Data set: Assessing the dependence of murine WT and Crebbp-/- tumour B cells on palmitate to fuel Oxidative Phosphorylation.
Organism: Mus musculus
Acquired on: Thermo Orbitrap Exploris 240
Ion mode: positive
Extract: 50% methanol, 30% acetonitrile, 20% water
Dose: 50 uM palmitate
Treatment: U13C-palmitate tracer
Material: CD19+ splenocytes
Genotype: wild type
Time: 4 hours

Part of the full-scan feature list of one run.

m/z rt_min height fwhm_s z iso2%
242.911 16.01 6.9e4 22 - -
453.152 16.02 5.0e4 20 - -
226.904 16.02 4.8e4 44 - -
362.024 16.04 6.3e4 54 - -
463.136 16.04 5.1e4 29 - -
709.935 16.06 9.8e4 9 - -
672.227 16.06 7.2e4 25 - -
209.069 16.07 5.7e4 37 - -
710.365 16.09 4.8e4 24 - -
276.196 16.10 2.8e5 187 - -
296.052 16.10 1.3e5 73 - -
172.133 16.12 6.3e4 185 - -
180.964 16.12 5.9e4 44 - -
194.085 16.14 8.7e5 19 - -
212.089 16.14 3.1e5 25 - -
140.972 16.14 5.6e4 87 - -
119.070 16.19 8.3e4 57 - -
827.923 16.20 5.4e4 23 - -
118.086 16.22 6.1e5 12 - -
128.082 16.22 1.5e5 170 - -
327.008 16.22 5.7e4 115 - -
175.133 16.24 5.6e4 57 - -
289.139 16.25 5.8e4 101 - -
164.930 16.28 1.3e5 62 - -
212.107 16.28 9.8e4 9 - -
329.005 16.28 5.4e4 121 - -
362.898 16.28 5.0e4 52 - -
114.066 16.28 4.8e4 152 - -
212.088 16.30 3.6e5 13 - -
102.055 16.32 5.2e5 46 - -
92.071 16.32 7.3e4 107 - -
186.912 16.32 7.0e4 52 - -
113.090 16.33 1.4e5 183 - -
218.949 16.33 8.6e4 60 - -
212.089 16.35 4.1e5 26 - -
160.097 16.35 9.6e4 141 - -
226.937 16.35 6.7e4 54 - -
219.983 16.35 5.4e4 67 - -
268.893 16.35 5.3e4 57 - -
376.018 16.35 5.3e4 84 - -
119.090 16.35 4.5e4 71 - -
604.255 16.37 5.1e4 63 - -
162.929 16.38 9.6e4 84 - -
175.133 16.38 6.4e4 30 - -
186.944 16.43 1.3e5 49 - -
291.127 16.43 6.8e4 85 - -
405.200 16.45 3.0e5 150 - -
212.109 16.45 7.6e4 15 - -
339.621 16.48 1.4e5 77 - -
124.041 16.48 4.6e4 25 - -
118.086 16.50 6.5e5 22 - -
474.234 16.50 7.0e4 71 - -
212.137 16.51 6.6e4 41 - -
277.199 16.51 6.5e4 75 - -
550.709 16.53 5.0e4 27 - -
142.948 16.55 1.1e5 89 - -
448.689 16.55 6.1e4 38 - -
445.666 16.55 4.6e4 41 - -
252.049 16.58 7.4e4 23 - -
187.108 16.60 9.0e4 149 - -
235.077 16.60 4.8e4 28 - -
608.272 16.61 1.1e5 41 - -
122.006 16.61 9.7e4 193 - -
617.277 16.63 5.3e4 15 - -
354.036 16.64 9.0e4 89 - -
332.186 16.66 8.1e4 158 - -
657.256 16.68 1.2e5 86 - -
296.926 16.68 1.1e5 108 - -
102.055 16.69 5.1e5 7 - -
202.922 16.69 9.8e4 75 - -
578.274 16.69 9.1e4 160 - -
261.160 16.69 4.5e4 88 - -
446.169 16.71 2.0e5 100 - -
263.146 16.73 2.8e5 182 - -
236.073 16.74 2.8e5 135 - -
502.728 16.74 2.8e5 105 - -
447.161 16.74 1.3e5 80 - -
407.187 16.74 7.2e4 5 - -
194.102 16.74 6.9e4 114 - -
183.102 16.74 5.0e4 71 - -
186.124 16.76 3.9e5 12 - -
512.235 16.76 2.3e5 99 - -
212.054 16.76 6.4e4 25 - -
374.904 16.78 8.7e4 70 - -
297.960 16.78 6.4e4 44 - -
710.221 16.78 6.3e4 6 - -
120.972 16.81 7.3e4 120 - -
118.086 16.82 6.2e5 12 - -
656.253 16.82 4.3e5 93 - -
503.230 16.82 1.6e5 50 - -
152.047 16.82 9.2e4 165 - -
397.184 16.84 6.0e5 117 - -
511.733 16.84 5.4e5 81 - -
212.111 16.84 5.9e4 38 - -
156.077 16.86 5.4e4 42 - -
482.216 16.87 7.4e4 51 - -
503.728 16.87 4.9e4 25 - -
343.145 16.89 9.4e4 30 - -
554.233 16.89 5.1e4 37 - -
608.774 16.91 5.1e4 61 - -
236.081 16.91 5.0e4 97 - -
212.088 16.96 5.0e5 24 - -
709.792 16.96 5.3e4 9 - -
406.691 16.97 5.6e5 118 - -
600.284 16.97 4.6e5 199 - -
709.935 16.97 5.9e4 9 - -
397.686 16.99 2.3e5 112 - -
407.192 16.99 1.3e5 62 - -
398.187 16.99 5.3e4 22 - -
143.040 17.00 6.0e4 25 - -
112.076 17.00 4.8e4 93 - -
201.973 17.00 4.6e4 115 - -
118.086 17.02 5.9e5 9 - -
244.191 17.04 5.5e4 66 - -
201.112 17.04 4.8e4 27 - -
215.094 17.05 2.3e5 80 - -
212.138 17.05 8.3e4 29 - -
144.066 17.05 6.8e4 165 - -
370.186 17.05 4.5e4 173 - -
212.052 17.07 8.3e4 27 - -
90.055 17.07 7.3e4 145 - -
294.056 17.07 5.8e4 119 - -
226.180 17.07 5.3e4 37 - -
616.288 17.07 5.3e4 83 - -
407.692 17.09 6.1e4 7 - -
212.107 17.10 1.3e5 13 - -
292.643 17.10 5.7e4 16 - -
120.066 17.13 8.3e4 153 - -
406.203 17.13 7.6e4 131 - -
252.049 17.13 5.6e4 27 - -
212.113 17.13 5.3e4 13 - -
291.640 17.17 9.1e5 238 2 -
186.124 17.17 4.7e5 32 - -
323.175 17.17 1.6e5 79 - -
710.078 17.17 7.6e4 8 - -
336.181 17.17 5.9e4 8 - -
235.077 17.18 5.1e4 24 - -
155.990 17.20 4.5e4 32 - -
235.080 17.22 4.7e5 143 - -
190.107 17.22 1.4e5 176 - -
583.277 17.22 8.7e4 49 - -
658.248 17.22 7.7e4 58 - -
175.133 17.22 6.7e4 36 - -
274.944 17.22 5.4e4 73 - -
231.134 17.23 1.2e5 177 - -
370.234 17.25 8.1e4 160 - -
601.288 17.27 1.3e5 164 - -
212.109 17.28 8.7e4 23 - -
125.071 17.30 6.4e4 30 - -
270.148 17.30 5.3e4 29 - -
582.273 17.32 3.0e5 204 - -
274.994 17.32 5.8e4 53 - -
185.092 17.33 6.3e4 132 - -
405.191 17.33 4.9e4 19 - -
226.107 17.33 4.8e4 150 - -
258.097 17.33 4.7e4 82 - -
382.201 17.38 1.9e5 76 - -
257.153 17.38 9.0e4 80 - -
213.092 17.40 2.0e5 142 - -
215.103 17.40 7.9e4 140 - -
405.173 17.40 4.9e4 36 - -
172.097 17.40 4.6e4 79 - -
175.133 17.41 6.3e4 26 - -
212.139 17.43 5.9e4 11 - -
343.666 17.43 4.8e4 52 - -
158.081 17.43 4.8e4 19 - -
254.064 17.46 6.6e4 33 - -
388.197 17.46 5.5e4 171 - -
212.138 17.48 9.3e4 30 - -
242.158 17.48 6.1e4 62 - -
709.935 17.48 4.6e4 19 - -
272.113 17.48 4.5e4 42 - -
198.001 17.50 1.1e5 158 - -
212.110 17.51 7.9e4 29 - -
212.103 17.53 3.8e5 34 1 -
315.159 17.53 2.3e5 106 - -
212.105 17.53 1.7e5 12 - -
216.066 17.53 1.0e5 121 - -
512.735 17.53 9.9e4 8 - -
164.067 17.53 4.6e4 106 - -
427.154 17.53 4.5e4 102 - -
102.055 17.54 5.9e5 69 - -
196.967 17.54 4.9e4 65 - -
118.086 17.56 6.1e5 24 - -
425.179 17.56 9.4e4 76 - -
126.055 17.56 8.1e4 427 - -
203.007 17.56 7.2e4 6 - -
214.099 17.58 5.5e5 166 - -
343.165 17.58 1.6e5 115 - -
212.051 17.58 8.2e4 17 - -
407.187 17.58 7.5e4 27 - -
428.276 17.58 5.9e4 75 - -
212.137 17.61 1.0e5 13 - -
168.069 17.61 9.7e4 112 - -
98.071 17.61 7.7e4 9 - -
212.102 17.63 5.8e5 167 - -
273.960 17.63 1.1e5 174 - -
258.153 17.63 4.7e4 99 - -
256.984 17.64 4.7e4 133 - -
123.040 17.66 3.3e5 77 - -
196.080 17.69 7.8e4 110 - -
212.139 17.69 6.7e4 8 - -
422.184 17.69 5.0e4 16 - -
212.089 17.71 4.7e5 15 - -
186.124 17.71 4.1e5 57 - -
197.017 17.74 9.9e4 152 - -
346.982 17.74 5.0e4 67 - -
212.089 17.76 5.9e5 15 - -
215.094 17.79 2.6e5 98 - -
300.645 17.81 8.0e5 236 - -
133.079 17.81 6.2e4 42 - -
124.041 17.82 5.9e4 26 - -
100.078 17.84 6.4e4 7 - -
213.095 17.86 5.4e5 169 - -
212.088 17.86 5.2e5 21 - -
118.086 17.86 5.0e5 4 - -
212.052 17.86 1.1e5 22 - -
143.082 17.86 4.6e4 175 - -
214.102 17.87 1.4e5 142 - -
450.011 17.89 6.6e4 10 - -
146.081 17.89 5.9e4 42 - -
123.040 17.91 2.8e5 12 - -
244.118 17.91 5.6e4 66 - -
229.155 17.91 4.6e4 55 - -
102.055 17.92 6.2e5 11 - -
118.086 17.94 5.2e5 10 - -
380.174 17.94 5.7e4 49 - -
212.090 17.96 6.2e5 10 - -
233.968 17.96 9.0e4 113 - -
828.090 17.96 4.8e4 4 - -
212.088 18.04 5.3e5 32 - -
212.136 18.04 8.6e4 17 - -
118.086 18.05 5.0e5 9 - -
271.143 18.07 6.7e5 25 1 -
123.040 18.10 3.1e5 9 - -
188.092 18.10 5.5e4 14 - -
95.061 18.19 9.4e5 7 - -
125.038 18.19 5.8e4 89 - -
212.110 18.20 1.0e5 16 - -
212.139 18.20 8.1e4 14 - -
94.065 18.20 6.9e4 89 - -
212.078 18.20 6.0e4 17 - -
77.070 18.20 5.0e4 11 - -
95.061 18.24 9.0e5 12 - -
100.077 18.24 1.4e5 6 - -
351.938 18.25 8.2e4 163 - -
301.147 18.27 2.1e5 230 - -
212.054 18.27 6.4e4 9 - -
118.086 18.29 4.8e5 22 - -
141.051 18.29 4.6e4 127 - -
194.118 18.30 8.6e5 21 - -
96.957 18.32 7.9e4 98 - -
301.648 18.32 6.6e4 6 - -
123.040 18.34 3.1e5 21 - -
462.147 18.34 9.4e4 93 - -
212.136 18.37 7.0e4 7 - -
168.096 18.37 6.1e4 31 - -
212.114 18.39 5.2e4 11 - -
212.107 18.40 9.8e4 8 - -
175.133 18.42 6.1e4 43 - -
212.138 18.44 7.5e4 21 - -
102.055 18.45 6.2e5 13 - -
212.052 18.50 7.6e4 9 - -
174.001 18.50 6.1e4 142 - -
124.041 18.52 5.6e4 64 - -
212.111 18.53 6.3e4 13 - -
250.994 18.53 5.3e4 86 - -
118.086 18.57 4.0e5 8 - -
119.040 18.57 1.1e5 113 - -
212.089 18.58 3.9e5 32 - -
175.133 18.60 4.9e4 9 - -
123.040 18.72 3.4e5 22 - -
212.054 18.72 5.0e4 11 - -
175.133 18.77 5.6e4 9 - -
139.018 18.85 1.1e5 195 - -
212.113 18.85 5.1e4 7 - -
102.055 18.90 6.5e5 14 - -
72.081 18.92 5.7e4 54 - -
123.040 18.98 3.3e5 4 - -
280.121 18.98 2.0e5 26 1 -
84.044 18.98 9.5e4 177 - -
97.991 19.00 2.3e5 193 - -
102.055 19.01 6.1e5 14 - -
275.091 19.01 1.5e5 129 1 -
559.236 19.01 5.3e4 15 - -
290.035 19.05 1.2e5 120 - -
291.069 19.05 1.1e5 127 - -
356.006 19.05 6.5e4 72 - -
161.107 19.08 7.5e5 4 - -
212.081 19.08 7.4e4 21 - -
397.686 19.10 1.1e5 10 - -
511.733 19.11 4.3e5 11 2 -
406.691 19.11 3.7e5 12 2 -
222.113 19.11 1.6e5 25 - -
343.164 19.11 1.5e5 14 - -
340.029 19.11 6.4e4 14 - -
76.076 19.11 6.2e4 29 - -
152.047 19.11 6.2e4 23 - -
141.091 19.11 4.9e4 16 - -
425.179 19.11 4.7e4 11 - -
427.154 19.11 4.6e4 11 - -
175.133 19.13 6.3e4 40 - -
235.077 19.13 5.5e4 22 - -
354.211 19.13 5.0e4 11 - -
118.086 19.15 4.3e5 29 - -
397.184 19.15 3.5e5 13 - -
274.057 19.15 1.4e5 142 - -
212.053 19.15 5.9e4 18 - -
257.153 19.15 5.7e4 14 - -
199.097 19.15 5.3e4 7 - -
474.234 19.15 5.3e4 13 - -
385.224 19.15 5.2e4 21 - -
142.086 19.15 5.0e4 14 - -
168.946 19.15 5.0e4 21 - -
250.051 19.16 9.0e5 21 1 6
502.728 19.16 2.7e5 11 2 -
315.159 19.16 1.5e5 13 - -
461.139 19.16 1.5e5 12 - -
198.124 19.16 1.0e5 12 - -
323.175 19.16 6.1e4 12 - -
578.274 19.16 5.9e4 11 - -
656.253 19.18 1.5e5 11 - -
239.201 19.18 9.6e4 18 - -
196.080 19.18 6.6e4 22 - -
224.092 19.18 4.9e4 22 - -
194.118 19.19 8.9e5 31 - -
212.089 19.19 4.9e5 16 - -
212.139 19.19 7.0e4 14 - -
483.409 19.19 6.1e4 17 - -
492.324 19.19 6.1e4 22 - -
256.166 19.19 5.2e4 12 - -
353.342 19.19 5.2e4 23 - -
212.090 19.21 3.7e5 5 - -
353.207 19.21 3.7e5 22 - -
261.160 19.21 1.7e5 20 - -
241.216 19.21 1.7e5 20 - -
128.082 19.21 1.5e5 27 - -
408.369 19.21 1.4e5 16 - -
304.248 19.21 1.0e5 16 - -
277.155 19.21 9.3e4 10 - -
556.442 19.21 8.2e4 18 - -
271.227 19.21 7.9e4 17 - -
175.148 19.21 7.2e4 15 - -
294.206 19.21 6.8e4 21 - -
212.052 19.21 6.7e4 17 - -
373.351 19.21 6.0e4 14 - -
285.243 19.21 5.9e4 21 - -
223.144 19.21 5.9e4 23 - -
258.243 19.21 5.6e4 14 - -
216.196 19.21 5.0e4 21 - -
334.310 19.21 4.8e4 9 - -
327.008 19.22 7.1e5 16 1 88
401.248 19.22 3.9e5 22 1 -
336.326 19.22 3.2e5 17 1 -
297.160 19.22 2.6e5 21 1 -
269.248 19.22 2.4e5 16 1 -
331.002 19.22 2.4e5 15 - -
370.234 19.22 2.2e5 22 1 -
255.232 19.22 2.1e5 13 - -
339.621 19.22 1.8e5 25 2 -
421.174 19.22 1.8e5 21 - -
212.033 19.22 1.7e5 29 - -
199.169 19.22 1.7e5 12 - -
283.263 19.22 1.6e5 15 - -
428.276 19.22 1.6e5 7 - -
211.169 19.22 1.6e5 22 - -
526.432 19.22 1.5e5 17 1 -
616.288 19.22 1.5e5 18 1 -
296.052 19.22 1.4e5 26 - -
496.421 19.22 1.3e5 14 - -
452.395 19.22 1.3e5 17 - -
255.196 19.22 1.3e5 19 - -
570.458 19.22 1.2e5 16 1 -
354.337 19.22 1.2e5 13 - -
286.238 19.22 1.1e5 18 - -
286.201 19.22 1.1e5 20 - -
243.207 19.22 1.1e5 14 - -
234.185 19.22 1.1e5 16 - -
388.342 19.22 1.1e5 18 - -
468.390 19.22 1.0e5 11 - -
330.218 19.22 1.0e5 15 - -
200.165 19.22 1.0e5 17 - -
540.447 19.22 1.0e5 10 - -
256.264 19.22 1.0e5 15 - -
388.212 19.22 9.6e4 16 - -
267.232 19.22 9.3e4 20 - -
210.112 19.22 9.2e4 39 - -
230.118 19.22 9.1e4 18 - -
294.134 19.22 8.9e4 19 - -
177.055 19.22 8.8e4 20 - -
512.416 19.22 8.3e4 20 - -
251.201 19.22 8.1e4 20 - -
226.180 19.22 7.6e4 21 - -
300.253 19.22 7.5e4 10 - -
600.469 19.22 7.4e4 14 - -
330.264 19.22 7.2e4 21 - -
282.279 19.22 7.0e4 15 - -
345.181 19.22 6.9e4 12 - -
227.128 19.22 6.6e4 18 - -
284.197 19.22 6.6e4 17 - -
